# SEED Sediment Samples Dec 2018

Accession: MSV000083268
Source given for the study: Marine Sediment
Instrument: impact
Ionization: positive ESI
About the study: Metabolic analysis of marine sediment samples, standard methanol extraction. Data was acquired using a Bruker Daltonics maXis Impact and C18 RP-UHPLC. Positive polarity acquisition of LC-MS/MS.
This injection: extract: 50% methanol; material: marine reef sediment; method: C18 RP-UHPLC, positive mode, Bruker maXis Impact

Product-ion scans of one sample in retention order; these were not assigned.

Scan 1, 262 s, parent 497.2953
mass/charge, int [%]
89.0586, 5
125.0953, 10
198.1173, 5
215.1266, 100
216.1309, 13
259.1509, 10
303.1854, 5

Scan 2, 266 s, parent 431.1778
mass/charge, int [%]
124.9362, 12
142.9467, 1
185.1133, 4
287.0625, 12
288.0658, 1
425.1607, 1
431.1777, 100

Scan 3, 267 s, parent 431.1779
mass/charge, int [%]
124.9363, 15
142.9480, 1
185.1133, 4
287.0623, 13
288.0656, 1
431.1776, 100

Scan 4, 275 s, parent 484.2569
mass/charge, int [%]
215.1292, 23
229.1437, 100
265.0835, 21
484.2610, 29

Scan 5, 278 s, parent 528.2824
mass/charge, int [%]
132.9845, 10
215.1282, 14
229.1423, 71
230.1440, 20
273.1685, 12
528.2778, 100

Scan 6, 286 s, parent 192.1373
mass/charge, int [%]
91.0531, 71
92.0568, 3
107.0468, 15
109.0630, 12
118.0624, 3
119.0486, 100
120.0519, 5
135.0430, 20
192.1375, 7

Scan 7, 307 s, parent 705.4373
mass/charge, int [%]
644.0019, 9
703.4227, 5
705.4384, 100

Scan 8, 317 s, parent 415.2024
mass/charge, int [%]
82.9439, 7
140.0684, 8
295.1518, 5
371.1405, 15
372.1375, 6
381.2245, 23
413.2478, 7
415.2014, 100

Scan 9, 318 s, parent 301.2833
mass/charge, int [%]
95.0805, 4
123.1152, 4
183.1697, 4
217.0533, 5
235.0614, 6
240.2322, 100
241.2327, 19
253.0742, 6
271.0826, 12

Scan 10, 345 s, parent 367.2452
mass/charge, int [%]
288.2905, 1
364.2447, 10
365.2479, 22
367.2448, 100

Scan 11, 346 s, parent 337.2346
mass/charge, int [%]
127.0353, 8
129.0491, 3
335.2133, 1
337.2339, 100

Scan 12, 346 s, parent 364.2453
mass/charge, int [%]
121.1043, 1
139.1114, 1
295.2290, 1
309.2392, 1
332.2192, 2
362.2271, 1
364.2444, 100

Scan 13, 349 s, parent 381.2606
mass/charge, int [%]
171.0614, 46
172.0653, 3
173.0764, 11
381.2606, 100

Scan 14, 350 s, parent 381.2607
mass/charge, int [%]
129.0535, 1
171.0617, 42
172.0642, 1
173.0773, 11
174.0804, 1
381.2602, 100

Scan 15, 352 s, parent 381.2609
mass/charge, int [%]
171.0612, 49
172.0650, 3
173.0777, 11
174.0801, 1
381.2607, 100

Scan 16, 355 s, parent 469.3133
mass/charge, int [%]
171.0623, 7
173.0773, 3
215.0886, 11
217.1034, 3
259.1144, 64
260.1175, 7
261.1292, 7
321.2397, 1
467.2949, 3
469.3131, 100

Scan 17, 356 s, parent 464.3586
mass/charge, int [%]
121.0999, 7
135.1168, 13
171.0600, 9
215.0882, 33
259.1151, 100
261.1313, 23

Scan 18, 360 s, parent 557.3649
mass/charge, int [%]
128.9514, 2
303.1434, 13
324.2650, 2
336.2390, 2
498.3525, 2
555.3472, 7
557.3657, 100

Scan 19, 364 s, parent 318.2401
mass/charge, int [%]
88.0751, 13
105.0685, 4
106.0847, 23
316.3191, 100
318.2430, 7

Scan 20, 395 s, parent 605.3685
mass/charge, int [%]
133.0781, 58
144.0756, 65
307.2550, 75
318.2440, 72
371.1676, 58
602.3903, 78
603.4106, 100

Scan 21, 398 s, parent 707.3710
mass/charge, int [%]
226.9507, 5
318.2412, 23
371.1651, 6
605.4286, 13
606.4330, 5
644.0228, 5
707.3731, 100

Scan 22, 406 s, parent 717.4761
mass/charge, int [%]
603.3707, 1
714.4478, 1
715.4568, 1
717.4762, 100

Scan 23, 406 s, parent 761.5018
mass/charge, int [%]
226.9506, 1
759.4849, 1
761.5032, 100

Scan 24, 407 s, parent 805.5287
mass/charge, int [%]
200.9513, 1
216.9179, 1
226.9526, 1
307.2633, 1
802.5045, 1
803.5163, 1
805.5289, 100

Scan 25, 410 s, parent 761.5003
mass/charge, int [%]
140.0651, 2
216.9225, 2
226.9490, 2
320.2564, 2
759.3818, 1
761.5031, 100

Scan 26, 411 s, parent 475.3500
mass/charge, int [%]
82.9421, 5
196.0932, 100
197.0988, 8
227.1992, 9
228.2134, 5
302.2439, 6
473.3643, 6
475.3531, 8

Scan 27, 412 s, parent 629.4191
mass/charge, int [%]
128.9526, 1
226.9509, 2
348.2959, 2
563.3353, 3
563.8461, 2
626.3875, 2
627.4044, 4
629.4242, 100

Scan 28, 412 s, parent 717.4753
mass/charge, int [%]
320.2546, 7
437.1998, 6
714.4459, 19
715.4712, 8
717.4794, 100

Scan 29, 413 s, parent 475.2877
mass/charge, int [%]
89.0599, 1
196.0926, 3
197.0965, 1
227.1993, 19
228.2032, 3
472.2760, 1
472.7809, 1
473.3637, 1
475.2876, 100

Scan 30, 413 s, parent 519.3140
mass/charge, int [%]
128.9472, 1
133.0858, 1
227.2000, 11
228.2033, 1
320.2532, 1
342.2428, 1
453.2747, 2
453.7767, 2
516.3088, 2
517.3403, 1
519.3135, 100

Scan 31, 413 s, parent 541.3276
mass/charge, int [%]
200.9490, 7
227.2002, 8
228.1979, 3
264.1229, 2
320.2550, 9
475.2877, 7
475.7888, 4
476.2892, 3
538.3394, 4
539.3594, 8
541.3275, 100

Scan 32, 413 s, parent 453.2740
mass/charge, int [%]
133.0841, 1
156.1007, 1
174.0712, 2
227.1991, 23
228.2028, 4
233.0657, 1
262.1237, 1
450.2665, 1
450.7668, 1
453.2736, 100

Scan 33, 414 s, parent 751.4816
mass/charge, int [%]
751.4819, 100

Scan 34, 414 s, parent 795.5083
mass/charge, int [%]
795.5084, 100

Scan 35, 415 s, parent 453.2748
mass/charge, int [%]
89.0599, 2
95.0845, 2
156.0997, 2
174.0708, 2
218.1028, 2
227.1994, 30
228.2039, 4
450.2644, 2
453.2728, 100

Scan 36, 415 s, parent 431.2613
mass/charge, int [%]
89.0593, 7
158.9626, 6
174.0702, 3
227.2003, 40
228.2068, 5
233.0695, 5
309.2826, 3
428.2557, 4
428.7563, 4
429.3195, 12
431.2610, 100

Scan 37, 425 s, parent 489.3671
mass/charge, int [%]
120.9642, 2
158.9640, 4
171.0979, 4
210.1093, 100
211.1109, 9
251.0658, 32
265.0788, 11
302.2513, 4
363.1917, 14
381.1730, 5
487.3242, 14
489.3712, 6

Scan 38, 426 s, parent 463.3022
mass/charge, int [%]
89.0602, 2
109.0999, 2
135.0793, 2
153.0898, 3
170.1161, 13
460.3202, 2
463.3036, 100

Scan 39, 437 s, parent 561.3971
mass/charge, int [%]
128.9533, 3
561.3979, 100

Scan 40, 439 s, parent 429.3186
mass/charge, int [%]
90.9768, 1
158.9627, 1
311.2927, 13
312.3028, 1
429.3182, 100

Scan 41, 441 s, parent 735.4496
mass/charge, int [%]
128.9523, 3
133.0871, 2
158.9623, 5
169.0257, 3
200.9473, 3
330.8989, 3
343.2244, 2
394.8868, 3
733.4672, 15
735.4494, 100

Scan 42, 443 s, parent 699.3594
mass/charge, int [%]
90.9757, 1
220.9321, 1
226.9514, 4
644.0131, 2
696.4285, 1
697.4449, 2
699.3597, 100

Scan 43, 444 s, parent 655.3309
mass/charge, int [%]
200.9504, 1
652.4028, 1
653.4341, 1
655.3342, 100

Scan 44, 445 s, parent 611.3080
mass/charge, int [%]
128.9499, 1
200.9500, 2
226.9500, 1
227.2010, 1
609.3959, 1
611.3083, 100

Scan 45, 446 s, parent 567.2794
mass/charge, int [%]
158.9619, 1
226.9485, 2
227.1996, 1
565.3649, 1
567.2815, 100

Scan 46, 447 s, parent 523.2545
mass/charge, int [%]
522.5901, 1
523.1617, 1
523.2542, 100
523.6215, 1

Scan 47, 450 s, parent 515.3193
mass/charge, int [%]
128.9492, 2
515.3184, 100

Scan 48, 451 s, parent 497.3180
mass/charge, int [%]
128.9517, 2
158.9637, 2
198.1477, 2
199.1519, 2
226.9493, 2
494.3881, 1
497.3184, 100

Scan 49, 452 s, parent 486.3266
mass/charge, int [%]
80.9484, 18
103.0766, 13
111.0806, 12
133.0999, 100
134.1003, 33
149.0927, 41
185.1140, 22
265.0818, 47

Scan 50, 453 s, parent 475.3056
mass/charge, int [%]
164.9366, 1
472.2988, 1
475.3057, 100

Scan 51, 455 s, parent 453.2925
mass/charge, int [%]
453.2922, 100
